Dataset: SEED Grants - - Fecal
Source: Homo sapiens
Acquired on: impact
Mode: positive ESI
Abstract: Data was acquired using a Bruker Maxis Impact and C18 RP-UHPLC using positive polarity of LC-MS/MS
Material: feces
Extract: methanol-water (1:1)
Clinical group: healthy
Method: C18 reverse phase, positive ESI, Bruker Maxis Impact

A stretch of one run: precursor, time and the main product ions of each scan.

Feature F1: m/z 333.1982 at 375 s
(81.0712,6)
(95.0493,4)
(105.0319,39)
(107.0855,7)
(147.1159,4)
(149.0262,4)
(149.0574,100)
(149.1316,5)
(150.0616,20)
(161.1337,4)
(197.0100,5)
(215.0193,5)
(215.0542,7)
(217.0727,6)
(229.0706,6)
(231.0848,5)
(233.0716,8)
(245.0655,5)
(247.0810,14)
(275.1045,3)
(331.1856,7)
(333.1974,21)

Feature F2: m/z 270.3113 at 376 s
(81.0685,3)
(93.0707,3)
(95.0847,3)
(105.0662,2)
(119.0827,2)
(130.1571,3)
(135.0795,2)
(156.1712,2)
(158.1884,36)
(159.1895,2)
(171.0317,2)
(185.0479,2)
(186.2212,3)
(193.0367,3)
(203.0593,3)
(205.0727,2)
(229.0689,3)
(237.1211,2)
(245.1013,2)
(254.2797,9)
(268.1536,4)
(270.3117,100)

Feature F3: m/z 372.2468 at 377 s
(79.0539,10)
(91.0533,9)
(95.0855,19)
(103.0530,10)
(107.0484,9)
(107.0847,10)
(121.0988,8)
(123.0428,100)
(124.0462,9)
(131.0484,23)
(133.0634,11)
(135.1152,10)
(137.0208,18)
(149.0574,46)
(151.1092,8)
(161.0551,10)
(163.0722,15)
(175.0710,8)
(177.1234,13)
(187.0716,8)
(250.2134,9)
(372.2484,44)

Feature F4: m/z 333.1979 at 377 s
(81.0716,4)
(83.0848,5)
(93.0680,4)
(95.0832,6)
(105.0327,40)
(107.0874,4)
(121.1008,8)
(145.1009,3)
(149.0570,100)
(149.0887,3)
(149.1281,5)
(150.0611,18)
(179.0008,4)
(215.0175,5)
(215.0562,4)
(217.0724,5)
(233.0684,7)
(247.0839,9)
(281.1584,3)
(331.1774,9)
(331.2086,5)
(333.1983,20)

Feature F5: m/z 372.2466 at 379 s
(81.0693,12)
(105.0320,17)
(105.0693,14)
(121.0978,15)
(123.0422,72)
(124.0463,11)
(131.0487,13)
(133.0986,15)
(135.1147,23)
(145.0985,15)
(147.1146,20)
(149.0577,64)
(151.1099,19)
(163.0724,14)
(308.2904,11)
(311.1896,15)
(324.2859,23)
(336.2799,12)
(354.2969,15)
(355.2525,12)
(370.2596,16)
(372.2475,100)

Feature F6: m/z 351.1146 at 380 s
(79.0524,4)
(81.0340,6)
(81.0690,8)
(93.0701,3)
(95.0839,6)
(105.0687,3)
(109.1002,5)
(121.1013,4)
(133.0975,6)
(151.1093,13)
(161.1318,4)
(165.0880,3)
(165.1238,9)
(173.1321,4)
(203.0535,4)
(217.0719,3)
(247.0780,4)
(293.1717,3)
(311.1827,7)
(329.1971,3)
(349.1910,5)
(351.1153,100)

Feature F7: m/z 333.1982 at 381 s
(95.0843,4)
(105.0322,29)
(107.0863,9)
(135.1179,6)
(145.0987,4)
(147.1150,4)
(149.0575,100)
(150.0605,21)
(159.1144,4)
(163.0756,4)
(173.1277,4)
(197.0089,5)
(215.0214,5)
(222.0018,4)
(233.0668,5)
(311.1833,4)
(329.1914,4)
(331.1830,32)
(333.1975,54)

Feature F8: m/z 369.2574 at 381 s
(81.0339,24)
(81.0704,20)
(93.0693,16)
(95.0476,30)
(95.0838,15)
(105.0683,19)
(107.0838,17)
(109.0634,15)
(109.1001,21)
(125.0946,15)
(133.0996,29)
(135.1147,17)
(147.1158,20)
(151.1096,100)
(161.1306,21)
(165.1252,32)
(179.1416,20)
(193.1188,14)
(231.2047,15)
(249.2177,19)
(277.2116,47)
(367.1803,59)

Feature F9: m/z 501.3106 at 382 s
(93.0698,1)
(95.0855,1)
(107.0847,2)
(121.0979,1)
(124.0364,4)
(133.0986,2)
(135.1158,2)
(149.0573,1)
(161.1291,2)
(205.0829,1)
(249.1797,2)
(261.1392,1)
(263.1570,1)
(345.1991,2)
(415.3140,1)
(483.3009,3)
(485.3168,2)
(486.3156,1)
(498.3028,2)
(499.2942,21)
(499.3642,10)
(501.3091,100)

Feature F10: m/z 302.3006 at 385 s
(81.0714,3)
(91.0539,100)
(95.0844,7)
(105.0690,3)
(107.0858,3)
(109.0998,7)
(119.0840,3)
(159.1137,4)
(212.2339,99)
(213.2376,11)
(254.2803,17)
(255.2827,4)
(266.2831,5)
(284.2910,25)

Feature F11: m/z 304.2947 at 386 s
(91.0536,100)
(92.0566,8)
(212.2341,99)
(213.2367,15)
(254.2817,6)
(284.2896,7)
(288.1900,4)
(304.2949,86)

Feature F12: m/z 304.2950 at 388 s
(91.0536,100)
(92.0571,7)
(212.2340,87)
(213.2371,13)
(284.2918,3)
(304.2950,77)

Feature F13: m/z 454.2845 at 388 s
(93.0710,5)
(95.0848,7)
(98.9821,10)
(107.0837,5)
(109.0998,8)
(121.1001,6)
(131.0846,5)
(133.0994,8)
(135.1140,8)
(147.1161,6)
(155.0092,20)
(173.0184,6)
(282.2744,16)
(313.2685,100)
(314.2727,24)
(366.2573,5)
(369.1886,10)
(451.2248,7)
(451.2607,7)
(451.2932,10)
(452.2294,5)
(452.2917,5)

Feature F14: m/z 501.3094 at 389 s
(93.0687,1)
(95.0832,1)
(107.0833,2)
(109.0995,2)
(125.0940,1)
(131.0827,1)
(135.1158,2)
(145.0991,1)
(159.1132,2)
(184.0714,3)
(186.0750,1)
(205.0830,1)
(207.0967,2)
(261.1402,1)
(291.1858,1)
(345.1975,2)
(415.3062,1)
(485.3191,5)
(498.3126,5)
(499.2952,22)
(499.3659,16)
(501.3094,100)

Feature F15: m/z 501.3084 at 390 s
(93.0685,1)
(95.0845,2)
(109.0981,1)
(121.0990,2)
(147.1125,1)
(161.1303,1)
(163.1062,2)
(179.0634,1)
(184.0718,2)
(261.1447,2)
(262.1464,2)
(263.1574,2)
(279.1526,1)
(345.1971,2)
(483.3007,2)
(485.3186,4)
(498.3067,5)
(498.3526,2)
(498.8049,1)
(499.2946,25)
(499.3647,18)
(501.3097,100)

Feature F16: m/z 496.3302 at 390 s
(86.0958,4)
(104.1060,22)
(107.0847,4)
(124.9978,5)
(133.0988,4)
(184.0705,100)
(185.0740,6)
(313.2657,4)
(478.3179,4)
(493.2715,6)
(493.3063,8)
(494.3085,3)
(496.3299,19)

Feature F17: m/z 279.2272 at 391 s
(67.0546,36)
(79.0540,24)
(81.0700,93)
(91.0537,11)
(93.0690,28)
(95.0847,100)
(105.0694,12)
(107.0839,32)
(109.0997,35)
(121.0996,16)
(131.0832,25)
(133.0978,14)
(135.1157,22)
(137.1306,13)
(145.0988,14)
(147.1164,12)
(149.0945,9)
(149.1309,13)
(159.1152,10)
(178.9987,15)
(197.0095,31)
(215.0198,35)

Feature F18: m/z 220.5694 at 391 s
(77.0391,9)
(95.0496,15)
(105.0335,69)
(106.0380,5)
(116.9995,8)
(160.9883,19)
(178.9986,48)
(197.0096,74)
(198.0120,6)
(199.0435,4)
(203.0580,4)
(215.0196,100)
(216.0230,7)
(217.0728,5)

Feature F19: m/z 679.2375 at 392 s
(335.1832,5)
(335.2099,4)
(337.0989,100)
(338.1021,21)
(339.1054,3)
(353.1933,4)
(365.1298,67)
(366.1328,17)

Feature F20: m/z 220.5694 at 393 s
(56.9662,4)
(77.0389,10)
(95.0488,15)
(105.0337,79)
(106.0366,6)
(107.0847,3)
(117.0014,8)
(160.9879,18)
(165.9932,3)
(168.9921,4)
(178.9993,45)
(189.0414,3)
(197.0090,63)
(198.0128,4)
(202.0125,4)
(215.0198,100)
(216.0218,7)
(217.0730,3)

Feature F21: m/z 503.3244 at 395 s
(105.0323,11)
(125.0959,3)
(147.1158,3)
(163.0731,8)
(164.0749,3)
(197.0088,3)
(215.0201,3)
(227.1252,4)
(233.0726,3)
(261.1302,4)
(279.1522,3)
(313.2088,5)
(345.1909,4)
(459.2406,8)
(483.2947,4)
(485.3143,10)
(486.3133,3)
(500.2985,9)
(500.3705,11)
(501.3101,94)
(503.3255,100)

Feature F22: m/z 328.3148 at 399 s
(77.0386,4)
(81.0702,5)
(95.0493,5)
(95.0851,8)
(105.0323,100)
(106.0361,8)
(107.0850,5)
(109.1012,4)
(149.0582,8)
(163.0729,18)
(178.9995,10)
(197.0096,17)
(207.0860,5)
(209.1033,4)
(215.0187,35)
(231.0857,6)
(250.2484,6)
(261.0991,4)
(292.2970,7)
(309.1672,16)
(310.3047,30)
(311.3039,4)

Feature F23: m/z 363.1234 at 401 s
(95.0483,3)
(105.0322,100)
(106.0355,13)
(160.9889,6)
(163.0726,46)
(164.0751,12)
(178.9982,12)
(197.0087,20)
(215.0182,28)
(243.0942,9)

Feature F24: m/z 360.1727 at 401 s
(105.0321,100)
(106.0353,8)
(160.9885,4)
(163.0724,82)
(164.0759,7)
(178.9985,8)
(197.0082,14)
(215.0184,20)

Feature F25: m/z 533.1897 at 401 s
(105.0321,87)
(106.0356,7)
(163.0726,100)
(164.0759,14)
(178.9978,4)
(197.0087,10)
(215.0191,13)
(240.0861,4)
(301.1038,28)
(359.0725,4)
(362.1205,81)
(363.1236,11)
(381.0933,15)
(382.0974,4)
(399.1030,47)
(400.1072,11)
(503.1273,86)
(504.1303,25)
(505.1313,6)
(521.1370,26)
(522.1412,9)
(531.3459,4)

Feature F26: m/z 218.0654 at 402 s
(77.0390,11)
(95.0479,15)
(105.0326,84)
(106.0375,6)
(116.9996,8)
(150.9787,8)
(160.9872,19)
(168.9884,3)
(175.0259,3)
(178.9982,35)
(197.0076,61)
(198.0128,5)
(203.0532,3)
(213.0776,4)
(215.0185,100)
(216.0230,4)

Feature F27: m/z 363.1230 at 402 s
(95.0480,4)
(105.0322,100)
(106.0355,11)
(160.9884,6)
(163.0726,41)
(164.0757,10)
(178.9982,11)
(197.0086,19)
(215.0181,28)
(243.0948,9)

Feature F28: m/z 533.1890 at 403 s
(105.0320,91)
(106.0353,8)
(163.0724,100)
(164.0756,11)
(178.9978,4)
(197.0083,8)
(215.0186,12)
(240.0862,4)
(301.1027,28)
(341.0637,4)
(359.0723,4)
(362.1205,82)
(363.1234,12)
(381.0927,12)
(399.1031,43)
(400.1057,10)
(503.1270,91)
(504.1299,27)
(505.1319,6)
(521.1363,25)
(522.1395,9)
(531.3463,5)

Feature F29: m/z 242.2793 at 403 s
(71.0873,6)
(77.0388,7)
(95.0483,19)
(98.9878,5)
(105.0327,100)
(106.0364,14)
(150.9820,17)
(160.9889,24)
(178.9988,32)
(197.0083,84)
(215.0190,94)
(216.0217,8)
(217.0776,6)
(219.0125,5)
(233.0329,6)
(238.0343,5)
(242.2804,32)

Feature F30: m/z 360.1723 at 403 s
(105.0321,100)
(106.0355,7)
(160.9882,3)
(163.0724,83)
(164.0760,8)
(178.9984,9)
(197.0082,13)
(215.0184,21)

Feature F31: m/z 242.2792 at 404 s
(85.1005,6)
(95.0486,12)
(105.0315,95)
(106.0345,9)
(150.9801,9)
(160.9872,19)
(163.0715,8)
(168.9929,9)
(178.9978,34)
(197.0072,73)
(212.9812,6)
(215.0190,100)
(242.2767,26)

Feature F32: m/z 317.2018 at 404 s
(105.0322,40)
(106.0360,3)
(149.0568,100)
(150.0604,8)
(298.3061,3)
(317.2019,12)

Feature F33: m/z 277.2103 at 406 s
(69.0707,6)
(79.0543,13)
(81.0327,15)
(81.0694,14)
(91.0538,14)
(93.0695,11)
(95.0474,11)
(95.0840,13)
(105.0686,13)
(109.0992,13)
(119.0819,7)
(121.0993,8)
(133.0978,7)
(135.1155,6)
(160.9883,15)
(165.1248,9)
(178.9981,40)
(197.0081,55)
(199.0433,6)
(215.0190,100)
(273.1314,7)
(277.2101,10)

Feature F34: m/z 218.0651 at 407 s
(77.0382,24)
(91.0531,4)
(95.0485,20)
(105.0320,94)
(106.0346,9)
(116.9978,5)
(150.9810,7)
(160.9872,21)
(163.0730,7)
(168.9925,5)
(171.0299,4)
(178.9981,43)
(179.9993,6)
(197.0087,76)
(198.0139,5)
(215.0185,100)
(216.0198,7)

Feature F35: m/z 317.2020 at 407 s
(105.0323,47)
(106.0366,4)
(149.0574,100)
(150.0604,9)
(317.2012,14)

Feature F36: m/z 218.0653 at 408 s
(56.9665,4)
(95.0475,20)
(105.0331,100)
(116.9988,5)
(150.9818,5)
(160.9875,10)
(178.9970,26)
(180.0025,5)
(197.0080,61)
(202.0163,4)
(215.0178,78)
(216.0204,9)

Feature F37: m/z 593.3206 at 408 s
(180.0986,32)
(181.1018,4)
(301.1488,100)
(302.1519,19)
(303.1632,14)
(466.2236,7)
(591.3881,5)

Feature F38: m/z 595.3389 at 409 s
(89.0592,4)
(121.0627,2)
(133.0832,6)
(144.0750,4)
(166.0878,3)
(177.1087,3)
(180.0985,16)
(181.1018,4)
(247.2011,4)
(291.2277,2)
(301.1486,47)
(302.1517,20)
(303.1584,4)
(304.1679,3)
(407.1952,3)
(451.2208,4)
(467.2286,2)
(495.2466,3)
(592.3925,2)
(593.3307,29)
(593.6663,27)
(595.3376,100)

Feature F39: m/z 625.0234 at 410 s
(477.9780,4)
(539.9940,10)
(558.0048,4)
(622.0153,100)
(622.6825,9)
(623.0176,25)
(623.3497,6)
(625.0218,41)

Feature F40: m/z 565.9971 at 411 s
(89.0602,6)
(121.0655,4)
(133.0865,8)
(144.0773,3)
(147.0810,2)
(165.0900,2)
(166.0902,2)
(177.1119,4)
(247.2062,4)
(251.0797,2)
(291.2297,2)
(363.1767,2)
(407.2023,5)
(451.2298,5)
(495.2556,3)
(562.3992,3)
(563.3580,3)
(563.3983,5)
(563.4929,2)
(563.9904,48)
(564.3250,41)
(565.9967,100)

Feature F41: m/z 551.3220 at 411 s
(89.0609,6)
(121.0644,5)
(133.0867,9)
(144.0778,2)
(147.0807,2)
(177.1128,5)
(247.2056,6)
(251.0792,2)
(277.0958,2)
(291.2301,2)
(363.1767,2)
(407.2030,6)
(451.2277,6)
(495.2528,4)
(548.3726,3)
(549.3160,66)
(549.6492,52)
(551.3210,100)

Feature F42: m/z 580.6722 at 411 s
(89.0606,6)
(102.0675,2)
(121.0651,3)
(124.0813,2)
(133.0865,9)
(144.0772,4)
(147.0806,2)
(166.0901,3)
(177.1115,5)
(247.2063,4)
(291.2320,3)
(407.2039,5)
(451.2266,5)
(495.2528,3)
(539.2841,2)
(577.3351,3)
(577.3992,3)
(578.3632,8)
(578.6658,47)
(578.8635,4)
(579.0004,39)
(580.6722,100)

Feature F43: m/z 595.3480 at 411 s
(89.0608,6)
(121.0646,4)
(133.0863,8)
(144.0770,4)
(166.0903,3)
(177.1120,5)
(180.1018,8)
(181.1045,3)
(247.2051,4)
(291.2311,3)
(301.1544,18)
(302.1576,10)
(303.1659,3)
(304.1711,2)
(407.2032,5)
(451.2286,3)
(495.2538,3)
(592.3486,3)
(592.4041,3)
(593.3419,37)
(593.6769,30)
(595.3502,100)

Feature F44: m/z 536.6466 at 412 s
(89.0604,10)
(121.0646,8)
(133.0862,10)
(144.0766,4)
(177.1119,6)
(247.2057,7)
(251.0801,3)
(277.0952,4)
(407.2021,6)
(451.2289,5)
(495.2527,4)
(533.3465,3)
(534.3376,17)
(534.6391,100)
(534.8367,9)
(534.9739,75)
(536.6448,64)

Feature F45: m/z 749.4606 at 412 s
(89.0620,1)
(133.0886,3)
(135.1196,2)
(144.0799,2)
(149.1355,4)
(163.1510,3)
(177.1157,2)
(177.1671,2)
(195.1412,3)
(209.1569,2)
(247.2101,2)
(249.1893,2)
(263.2049,2)
(291.2367,2)
(323.2780,3)
(341.2893,5)
(359.3002,33)
(360.3036,4)
(746.4514,4)
(746.9562,4)
(747.4595,2)
(749.4602,100)

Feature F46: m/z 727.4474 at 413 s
(89.0625,2)
(121.0674,1)
(133.0888,3)
(144.0800,1)
(147.0840,1)
(165.0940,1)
(166.0939,1)
(177.1155,2)
(188.1065,1)
(221.1416,1)
(247.2096,2)
(291.2360,2)
(407.2098,1)
(451.2352,1)
(495.2638,1)
(724.4376,4)
(724.9410,4)
(725.4418,2)
(727.4467,100)

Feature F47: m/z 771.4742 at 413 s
(89.0623,2)
(133.0885,4)
(144.0797,2)
(166.0937,1)
(177.1156,2)
(188.1065,1)
(247.2092,2)
(291.2362,2)
(359.2996,3)
(399.2931,7)
(400.2964,1)
(407.2099,1)
(415.2575,1)
(433.2686,1)
(451.2373,1)
(495.2628,1)
(755.5396,2)
(756.5417,1)
(768.4658,4)
(768.9719,4)
(769.4805,2)
(771.4736,100)

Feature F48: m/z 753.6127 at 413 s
(135.1195,5)
(149.1352,9)
(163.1511,6)
(177.1670,5)
(195.1412,7)
(209.1570,5)
(245.2302,3)
(249.1891,5)
(263.2048,5)
(323.2787,7)
(341.2894,11)
(359.3002,73)
(360.3033,20)
(749.4607,9)
(749.9623,100)
(750.4633,73)
(750.9653,25)
(751.4673,8)

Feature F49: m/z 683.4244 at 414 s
(89.0628,2)
(121.0679,1)
(133.0894,3)
(144.0809,1)
(147.0839,1)
(165.0952,1)
(166.0950,1)
(177.1174,2)
(188.1083,1)
(247.2112,2)
(248.2141,1)
(291.2385,2)
(407.2120,1)
(451.2403,1)
(495.2678,1)
(680.4156,5)
(680.9172,4)
(681.4214,2)
(681.9172,1)
(683.4244,100)

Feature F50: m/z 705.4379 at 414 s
(89.0627,2)
(121.0678,1)
(133.0893,3)
(144.0810,1)
(165.0948,1)
(166.0949,1)
(177.1160,2)
(188.1084,1)
(221.1429,1)
(247.2113,3)
(291.2385,2)
(407.2114,1)
(451.2399,1)
(495.2665,1)
(702.4280,5)
(702.9321,4)
(703.4341,2)
(703.9338,1)
(705.4377,100)

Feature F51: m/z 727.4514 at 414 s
(89.0625,2)
(121.0680,1)
(133.0893,3)
(144.0807,1)
(147.0842,1)
(165.0946,1)
(166.0950,1)
(177.1163,2)
(188.1086,1)
(221.1441,1)
(247.2115,2)
(291.2385,2)
(407.2130,1)
(451.2401,1)
(495.2667,1)
(724.4414,4)
(724.9454,4)
(725.4489,2)
(725.9489,1)
(727.4514,100)

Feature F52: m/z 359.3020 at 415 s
(81.0735,21)
(93.0732,21)
(95.0884,42)
(107.0884,50)
(109.1042,51)
(119.0887,16)
(121.1045,57)
(133.1051,26)
(135.1202,100)
(147.1212,23)
(149.1364,91)
(151.1151,21)
(161.1358,18)
(163.1519,52)
(175.1521,16)
(177.1315,16)
(177.1680,22)
(189.1676,22)
(195.1424,34)
(249.1905,22)
(323.2809,16)
(359.3026,60)

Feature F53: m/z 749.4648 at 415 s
(133.0895,4)
(135.1206,2)
(144.0805,2)
(149.1362,3)
(163.1522,3)
(177.1171,2)
(177.1683,2)
(195.1426,3)
(209.1588,2)
(245.2321,2)
(247.2115,2)
(249.1897,3)
(263.2065,2)
(291.2380,2)
(323.2806,3)
(341.2913,6)
(359.3025,38)
(360.3061,5)
(746.4551,4)
(746.9595,3)
(747.4655,2)
(749.4652,100)

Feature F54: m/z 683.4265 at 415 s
(89.0629,2)
(121.0682,1)
(133.0895,3)
(144.0810,1)
(147.0846,1)
(165.0955,1)
(166.0955,1)
(177.1171,2)
(247.2118,2)
(291.2386,1)
(407.2140,1)
(451.2395,1)
(495.2676,1)
(680.4168,5)
(680.9190,4)
(681.4196,2)
(681.9191,1)
(683.4263,100)

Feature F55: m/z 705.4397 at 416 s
(89.0629,2)
(121.0681,1)
(133.0898,3)
(144.0810,1)
(147.0839,1)
(165.0961,1)
(166.0960,1)
(177.1165,2)
(188.1088,1)
(210.1222,1)
(247.2119,2)
(291.2386,1)
(407.2126,1)
(451.2407,1)
(495.2694,1)
(702.4292,5)
(702.9328,4)
(703.4346,2)
(703.9374,1)
(705.4395,100)

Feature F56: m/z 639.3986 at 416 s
(85.1045,1)
(89.0631,2)
(121.0674,1)
(133.0894,3)
(144.0818,1)
(147.0850,1)
(165.0958,1)
(166.0954,1)
(177.1169,1)
(188.1083,1)
(247.2130,2)
(291.2392,1)
(407.2137,1)
(451.2413,1)
(495.2670,1)
(596.3488,1)
(636.3891,7)
(636.8912,5)
(637.3934,3)
(637.8940,1)
(639.3984,100)

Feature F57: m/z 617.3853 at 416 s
(89.0626,2)
(121.0687,1)
(133.0896,3)
(144.0815,1)
(147.0849,1)
(165.0948,1)
(166.0960,1)
(177.1172,1)
(247.2111,2)
(291.2384,1)
(407.2133,1)
(451.2407,1)
(477.9999,1)
(495.2679,1)
(540.0182,2)
(558.0295,1)
(614.3759,7)
(614.8781,5)
(615.3806,2)
(615.8819,1)
(617.3849,100)

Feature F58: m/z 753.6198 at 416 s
(135.1205,7)
(149.1367,12)
(163.1525,9)
(177.1685,7)
(191.1846,4)
(195.1430,10)
(209.1585,7)
(223.1746,4)
(245.2328,4)
(249.1914,9)
(263.2066,7)
(323.2811,10)
(341.2920,16)
(342.2954,4)
(359.3031,100)
(360.3064,29)
(361.3096,4)
(749.4666,4)
(749.9684,46)
(750.4703,33)
(750.9711,12)
(751.4792,5)

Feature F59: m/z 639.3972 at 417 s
(89.0627,2)
(121.0681,1)
(133.0891,2)
(144.0807,1)
(147.0843,1)
(166.0950,1)
(177.1167,1)
(247.2106,2)
(291.2394,1)
(407.2126,1)
(451.2389,1)
(495.2652,1)
(596.3386,1)
(636.3879,6)
(636.8901,4)
(637.3893,2)
(637.8926,1)
(639.3970,100)

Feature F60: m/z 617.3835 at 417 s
(89.0627,1)
(121.0679,1)
(133.0893,2)
(144.0808,1)
(147.0846,1)
(165.0944,1)
(166.0947,1)
(177.1170,1)
(247.2112,2)
(291.2382,1)
(319.2312,2)
(407.2125,1)
(451.2387,1)
(477.9998,1)
(495.2672,1)
(540.0162,1)
(614.3748,7)
(614.8770,5)
(615.3780,2)
(615.8789,1)
(617.3835,100)
